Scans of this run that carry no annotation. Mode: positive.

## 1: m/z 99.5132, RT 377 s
strong (>30%): 97.0105 98.0069
medium (5-30%): 74.9394 86.9999 88.0057 89.0033 91.9654 92.9493 94.0011 96.0144

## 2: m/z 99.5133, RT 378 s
strong (>30%): 97.0093
medium (5-30%): 77.9981 79.0002 87.0061 88.0051 89.9611 90.9495 92.9465 96.0108 98.0084

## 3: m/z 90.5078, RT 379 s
strong (>30%): 74.9395 79.0006 87.0062 88.0047

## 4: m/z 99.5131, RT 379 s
strong (>30%): 97.0106
medium (5-30%): 74.9382 77.9985 87.0038 88.0051 88.0571 90.9476 92.9469 96.0086

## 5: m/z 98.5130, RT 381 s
strong (>30%): 77.9997 87.0061 89.0038 96.0099 97.0085
medium (5-30%): 74.9373 74.9975 79.9949 88.0059 90.9474

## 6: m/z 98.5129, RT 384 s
strong (>30%): 87.0051 97.0110
medium (5-30%): 74.9875 86.0104 88.9522 90.9536 92.0792 95.0110

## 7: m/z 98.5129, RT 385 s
strong (>30%): 87.0052 90.9500 97.0081
medium (5-30%): 88.0073

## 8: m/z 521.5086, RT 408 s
strong (>30%): 136.0622
medium (5-30%): 95.0114 156.0944 161.8937 228.9017 266.9297 294.0267 296.9056 454.2487 489.9868

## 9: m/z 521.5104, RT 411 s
strong (>30%): 136.0626
medium (5-30%): 269.9454 287.9732 347.3141 358.9104 368.8821 436.9112 444.3395 476.7983 493.8841

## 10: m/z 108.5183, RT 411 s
strong (>30%): 87.0050 96.0102
medium (5-30%): 86.0075 88.9544 90.9509 93.0082 95.0126 99.9548

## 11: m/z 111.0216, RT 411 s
strong (>30%): 87.0046 96.0109 97.0104 106.0159
medium (5-30%): 77.9999 88.0056 88.0369 98.0087 99.9486 108.9568

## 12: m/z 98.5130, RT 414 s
strong (>30%): 87.0045 90.9568 96.0082
medium (5-30%): 85.0034 97.0097

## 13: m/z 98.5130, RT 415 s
strong (>30%): 87.0031 90.9464 96.0107
medium (5-30%): 74.9985 77.0155 95.0242 95.9847 96.0455 97.0101

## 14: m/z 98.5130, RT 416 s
strong (>30%): 87.0046 90.9488 96.0104
medium (5-30%): 74.9979 80.0522 85.9675 86.0091 95.0136

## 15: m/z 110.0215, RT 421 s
strong (>30%): 87.0050 96.0106
medium (5-30%): 90.9498 97.0095 99.9492 100.9452

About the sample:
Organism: Mus musculus
Mass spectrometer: maXis
Study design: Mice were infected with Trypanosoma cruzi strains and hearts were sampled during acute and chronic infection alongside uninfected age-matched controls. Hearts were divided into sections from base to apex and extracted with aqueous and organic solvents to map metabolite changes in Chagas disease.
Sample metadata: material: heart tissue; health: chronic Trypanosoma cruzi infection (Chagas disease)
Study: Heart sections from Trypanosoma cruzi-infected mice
